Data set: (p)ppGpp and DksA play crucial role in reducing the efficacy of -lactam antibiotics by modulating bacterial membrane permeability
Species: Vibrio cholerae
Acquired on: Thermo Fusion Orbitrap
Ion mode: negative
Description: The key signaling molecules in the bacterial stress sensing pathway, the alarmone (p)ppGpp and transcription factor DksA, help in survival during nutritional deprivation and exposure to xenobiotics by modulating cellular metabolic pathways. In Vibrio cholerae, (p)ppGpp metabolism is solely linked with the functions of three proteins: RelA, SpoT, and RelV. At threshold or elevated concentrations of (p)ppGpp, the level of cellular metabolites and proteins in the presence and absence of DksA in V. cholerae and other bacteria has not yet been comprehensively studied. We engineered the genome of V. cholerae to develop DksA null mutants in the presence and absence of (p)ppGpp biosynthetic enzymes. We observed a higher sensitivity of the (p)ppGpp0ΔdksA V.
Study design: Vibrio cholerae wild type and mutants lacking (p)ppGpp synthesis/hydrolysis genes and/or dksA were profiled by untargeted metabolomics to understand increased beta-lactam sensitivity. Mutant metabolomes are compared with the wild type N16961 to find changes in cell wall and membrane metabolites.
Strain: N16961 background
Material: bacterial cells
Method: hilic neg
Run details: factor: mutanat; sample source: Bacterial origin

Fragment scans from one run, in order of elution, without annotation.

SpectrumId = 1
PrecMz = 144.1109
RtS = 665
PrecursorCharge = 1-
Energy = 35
54.3351 [38%]
59.7074 [38%]
61.9879 [100%]
74.7009 [34%]
90.2078 [36%]
128.3910 [37%]
138.2182 [40%]
144.1109 [36%]

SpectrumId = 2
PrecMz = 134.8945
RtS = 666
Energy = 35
59.0134 [86%]
66.9005 [46%]
76.0934 [61%]
134.8943 [100%]

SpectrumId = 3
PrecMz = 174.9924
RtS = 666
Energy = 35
50.9351 [22%]
51.9191 [23%]
59.0133 [100%]
59.0149 [26%]
149.9976 [31%]
150.0102 [26%]
172.9586 [31%]

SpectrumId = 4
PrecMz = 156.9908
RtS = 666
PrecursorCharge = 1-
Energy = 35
59.0135 [100%]

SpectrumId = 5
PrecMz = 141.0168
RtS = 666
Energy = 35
59.0135 [100%]

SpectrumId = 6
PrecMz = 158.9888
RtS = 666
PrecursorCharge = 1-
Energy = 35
59.0135 [100%]
61.0176 [5%]

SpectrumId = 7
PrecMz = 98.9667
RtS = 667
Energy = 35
59.0134 [32%]
60.9926 [100%]
66.4348 [20%]
70.2873 [23%]
84.0451 [23%]
91.1374 [22%]

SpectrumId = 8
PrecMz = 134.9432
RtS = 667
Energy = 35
59.0134 [100%]
62.1939 [44%]
63.1856 [43%]
63.4927 [45%]
70.2728 [46%]
70.8628 [51%]
79.4497 [42%]
99.9252 [73%]
117.1836 [43%]
133.1973 [46%]

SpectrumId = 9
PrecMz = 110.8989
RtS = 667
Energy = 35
60.6312 [99%]
67.7134 [100%]
86.5932 [93%]
88.7480 [90%]

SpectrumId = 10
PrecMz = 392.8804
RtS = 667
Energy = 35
57.9113 [17%]
59.0135 [100%]
102.8754 [21%]
103.0483 [18%]
137.0097 [18%]
143.0132 [17%]
156.9905 [31%]
160.9726 [19%]
225.9188 [24%]
370.3318 [18%]

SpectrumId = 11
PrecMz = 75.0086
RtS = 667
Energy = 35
55.6139 [53%]
62.5154 [53%]
64.9939 [62%]
66.6043 [53%]
72.2619 [51%]
75.0083 [100%]

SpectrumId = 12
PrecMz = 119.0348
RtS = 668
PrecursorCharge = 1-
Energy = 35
59.0135 [100%]

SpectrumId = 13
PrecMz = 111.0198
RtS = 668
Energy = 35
51.9831 [35%]
83.9140 [36%]
92.0757 [35%]
111.0194 [100%]

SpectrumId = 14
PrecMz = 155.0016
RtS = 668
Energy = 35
59.0135 [100%]

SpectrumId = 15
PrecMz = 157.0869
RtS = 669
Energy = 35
59.0135 [100%]

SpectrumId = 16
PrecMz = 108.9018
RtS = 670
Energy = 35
67.0297 [100%]
86.0611 [78%]
101.8856 [100%]

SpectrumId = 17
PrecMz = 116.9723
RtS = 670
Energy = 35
55.9741 [32%]
59.0135 [100%]
62.9831 [37%]
73.0292 [54%]
77.0009 [41%]
77.0694 [33%]
99.9253 [56%]
114.0122 [39%]

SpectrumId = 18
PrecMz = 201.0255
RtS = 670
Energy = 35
51.1493 [15%]
56.3496 [17%]
59.0135 [100%]
75.2445 [15%]
77.6286 [16%]
79.8924 [16%]
84.3438 [17%]
97.3296 [16%]
107.7505 [18%]
135.7615 [16%]
187.3454 [16%]

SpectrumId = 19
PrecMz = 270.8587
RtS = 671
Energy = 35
59.0134 [100%]
66.0454 [66%]
97.0384 [60%]
153.9163 [70%]
185.9854 [73%]
236.7689 [69%]

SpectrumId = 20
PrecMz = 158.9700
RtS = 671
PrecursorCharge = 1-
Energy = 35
59.0135 [100%]
61.0176 [6%]

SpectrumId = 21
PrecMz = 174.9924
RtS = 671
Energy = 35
51.7726 [17%]
59.0135 [100%]
100.7003 [18%]
121.5029 [16%]
125.4472 [20%]
127.5852 [17%]
128.1429 [21%]
148.8171 [18%]

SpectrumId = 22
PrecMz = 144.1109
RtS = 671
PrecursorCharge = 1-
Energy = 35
59.0134 [81%]
59.9691 [49%]
61.9880 [100%]
70.9097 [47%]
105.9185 [49%]
112.9067 [49%]

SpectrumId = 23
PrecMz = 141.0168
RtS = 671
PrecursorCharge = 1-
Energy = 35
59.0135 [100%]

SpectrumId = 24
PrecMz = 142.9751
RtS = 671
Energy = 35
59.0135 [100%]
80.9164 [5%]

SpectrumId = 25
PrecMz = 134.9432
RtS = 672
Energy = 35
59.0135 [100%]
73.9691 [69%]
99.9250 [55%]
120.1259 [54%]

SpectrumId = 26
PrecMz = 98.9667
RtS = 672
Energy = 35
59.0133 [69%]
60.9926 [100%]
77.9554 [26%]
82.8948 [29%]

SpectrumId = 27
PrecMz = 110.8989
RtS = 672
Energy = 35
56.7240 [71%]
57.8844 [71%]
60.6471 [79%]
64.2776 [76%]
72.4999 [92%]
75.4001 [87%]
80.6792 [81%]
87.2934 [77%]
90.8784 [100%]
107.1377 [78%]

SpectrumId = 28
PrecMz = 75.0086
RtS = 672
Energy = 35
67.9507 [52%]
75.0082 [100%]

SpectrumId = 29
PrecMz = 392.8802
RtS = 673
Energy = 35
59.0134 [100%]
71.9392 [21%]
105.8865 [24%]
116.8512 [25%]
119.9676 [21%]
149.9914 [24%]
149.9975 [37%]
150.0162 [24%]
156.9901 [29%]
159.8666 [28%]
205.2302 [25%]
234.0220 [24%]
243.2316 [23%]
268.8245 [29%]

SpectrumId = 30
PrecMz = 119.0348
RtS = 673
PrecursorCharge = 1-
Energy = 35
59.0135 [100%]

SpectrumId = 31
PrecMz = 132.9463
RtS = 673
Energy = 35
51.4052 [14%]
52.2709 [15%]
52.6605 [15%]
54.6446 [15%]
54.7832 [14%]
59.0135 [100%]
69.5814 [15%]
71.0133 [50%]
72.1679 [17%]
76.5161 [16%]
79.6429 [22%]
115.0032 [38%]

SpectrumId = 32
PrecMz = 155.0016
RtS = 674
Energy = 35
59.0135 [100%]

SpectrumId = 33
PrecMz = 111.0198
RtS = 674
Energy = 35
50.6830 [53%]
50.6844 [50%]
52.2992 [59%]
54.5610 [53%]
59.2556 [51%]
59.7552 [61%]
63.6637 [61%]
93.3069 [57%]
93.7503 [70%]
100.1778 [55%]
109.2451 [58%]
111.0196 [100%]

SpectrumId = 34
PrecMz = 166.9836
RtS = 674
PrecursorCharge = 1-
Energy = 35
53.0561 [25%]
84.1089 [25%]
120.9414 [39%]
138.9517 [100%]
139.9787 [29%]
148.9727 [99%]
154.9749 [29%]
166.9834 [76%]

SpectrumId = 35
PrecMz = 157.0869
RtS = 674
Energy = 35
59.0135 [100%]

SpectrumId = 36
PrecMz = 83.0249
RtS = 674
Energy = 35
50.9140 [49%]
55.0661 [47%]
69.8850 [55%]
77.9373 [58%]
83.0244 [100%]

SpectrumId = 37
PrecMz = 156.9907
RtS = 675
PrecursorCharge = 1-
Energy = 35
59.0135 [100%]

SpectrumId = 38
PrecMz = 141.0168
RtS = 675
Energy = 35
59.0135 [100%]

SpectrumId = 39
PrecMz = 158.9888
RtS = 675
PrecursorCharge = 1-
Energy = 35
59.0135 [100%]
61.0176 [6%]

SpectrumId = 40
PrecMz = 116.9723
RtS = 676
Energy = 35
59.0134 [100%]
73.0289 [37%]
76.0425 [37%]
99.9253 [48%]
